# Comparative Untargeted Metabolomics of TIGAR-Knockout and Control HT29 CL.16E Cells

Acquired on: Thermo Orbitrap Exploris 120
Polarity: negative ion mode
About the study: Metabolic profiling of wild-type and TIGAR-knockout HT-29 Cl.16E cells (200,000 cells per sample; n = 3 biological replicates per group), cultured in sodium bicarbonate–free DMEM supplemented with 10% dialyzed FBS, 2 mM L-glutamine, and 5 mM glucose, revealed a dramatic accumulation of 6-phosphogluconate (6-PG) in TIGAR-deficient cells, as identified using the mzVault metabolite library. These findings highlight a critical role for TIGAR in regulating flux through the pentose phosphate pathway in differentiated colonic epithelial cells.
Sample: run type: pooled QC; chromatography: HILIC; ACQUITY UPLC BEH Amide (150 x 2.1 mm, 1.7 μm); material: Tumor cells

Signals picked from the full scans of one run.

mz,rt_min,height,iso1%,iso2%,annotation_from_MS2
547.2616,0.54,8.8e5,28,9,
488.0039,0.56,1.9e6,22,4,
666.0593,0.57,5.4e6,48,14,
523.1844,0.57,8.8e5,-,-,
433.1399,0.57,3.8e6,27,-,
489.2771,0.58,1.1e7,29,5,
534.2620,0.58,2.0e6,35,-,
513.2745,0.58,8.9e5,-,-,
433.2140,0.58,8.5e5,-,-,
473.2821,0.58,3.2e8,32,6,
465.3040,0.58,9.7e7,31,3,
947.5712,0.58,1.3e7,71,23,
661.4388,0.58,5.9e6,45,11,
421.2258,0.58,4.9e6,17,5,
739.4373,0.58,4.2e6,37,-,
425.2575,0.58,1.9e6,-,-,
557.2644,0.58,1.5e6,54,-,
478.1997,0.58,1.4e6,17,-,
767.4676,0.58,1.3e6,47,-,
395.2466,0.58,1.3e6,22,22,
458.2573,0.58,1.2e6,-,-,
531.3032,0.58,1.0e6,-,-,
462.2050,0.58,1.0e6,26,-,
463.2882,0.58,9.8e5,33,-,
559.3332,0.58,8.8e5,-,-,
457.2501,0.58,7.7e5,-,-,
759.4904,0.58,7.6e5,53,-,
479.2831,0.59,3.2e7,29,3,
799.4734,0.59,4.3e6,45,16,
665.3545,0.59,3.1e6,39,17,
731.4594,0.59,2.6e6,41,14,
939.5928,0.59,2.2e6,58,-,
651.3391,0.59,1.4e6,-,-,
573.2075,0.59,1.3e6,33,-,
553.2840,0.59,1.2e6,-,-,
605.3530,0.59,1.0e6,-,-,
745.4381,0.59,1.0e6,-,-,
805.5132,0.59,1.0e6,41,-,
430.0594,0.59,1.0e6,-,-,
963.5669,0.59,8.9e5,69,-,
792.4991,0.59,8.6e5,-,-,
932.6186,0.59,8.0e5,-,-,
397.2258,0.60,3.5e6,19,7,
785.4583,0.60,3.1e6,47,19,
813.4889,0.60,2.4e6,57,20,
441.2521,0.60,1.7e6,-,-,
485.2804,0.60,1.6e6,28,-,
459.2296,0.60,1.3e6,48,-,
591.3398,0.60,1.3e6,36,-,
777.4799,0.60,1.2e6,-,-,
771.4418,0.60,1.1e6,49,-,
469.2839,0.60,1.1e6,-,-,
613.3212,0.60,9.3e5,40,-,
599.3051,0.60,8.8e5,-,-,
417.2097,0.60,6.2e6,32,-,
651.3754,0.60,3.0e6,38,16,
481.2995,0.60,2.6e6,38,21,
475.2618,0.60,2.3e6,33,-,
665.3910,0.60,1.8e6,34,-,
403.1937,0.60,1.3e6,23,-,
443.0185,0.61,3.7e7,22,3,
416.0439,0.61,9.7e6,22,4,
637.3597,0.61,2.4e6,59,-,
461.0290,0.61,2.0e6,21,-,
623.3443,0.61,1.8e6,37,-,
497.2937,0.61,1.5e6,30,-,
659.3413,0.61,1.4e6,29,-,
645.3266,0.61,1.1e6,-,-,
673.3565,0.61,1.0e6,51,-,
653.3008,0.62,2.3e6,40,-,
497.1668,0.63,1.0e7,29,8,C24H33O7S2-
519.1489,0.63,1.1e6,24,7,C24H32NaO7S2-
511.1827,0.63,9.1e5,37,-,
483.1510,0.63,1.3e6,29,8,
865.5015,0.64,9.3e6,60,-,
819.5175,0.65,1.6e7,51,23,PG 40:7; C46H77O10P [M-H]-
488.0037,0.65,8.2e6,21,4,
817.5019,0.65,1.2e6,46,-,PG 40:8; C46H75O10P [M-H]-
805.5024,0.65,9.7e5,42,26,PG 39:7; C45H75O10P [M-H]-
791.4863,0.66,6.0e6,45,-,PG 38:7; C44H73O10P [M-H]-
793.5004,0.66,3.3e6,47,19,PG 38:6; C44H75O10P [M-H]-
904.4949,0.66,8.2e5,56,24,
745.5022,0.67,4.3e6,43,22,PG 34:2; C40H75O10P [M-H]-
773.5332,0.67,3.3e6,52,14,PG 36:2; C42H79O10P [M-H]-
717.4706,0.68,1.2e6,44,-,PG 32:2; C38H71O10P [M-H]-
719.4861,0.68,8.2e5,40,12,
557.3002,0.73,9.0e5,28,7,
747.5179,0.75,5.7e6,46,11,PG 34:1; C40H77O10P [M-H]-
745.5026,0.75,1.7e6,46,-,PG 34:2; C40H75O10P [M-H]-
719.4868,0.76,1.6e6,39,12,PG 32:1; C38H73O10P [M-H]-
405.0954,0.79,2.0e6,21,6,
556.2682,0.82,1.3e6,32,-,
534.2847,0.82,1.8e6,31,6,
554.2524,0.82,9.6e5,27,-,
472.2186,0.84,3.1e6,23,10,C22H34NO10-
447.1339,0.84,1.7e6,24,4,
398.0335,0.84,1.8e7,21,3,
538.4113,0.87,1.0e6,34,7,
433.3319,0.87,8.5e5,28,4,
409.3108,0.91,9.5e5,31,5,
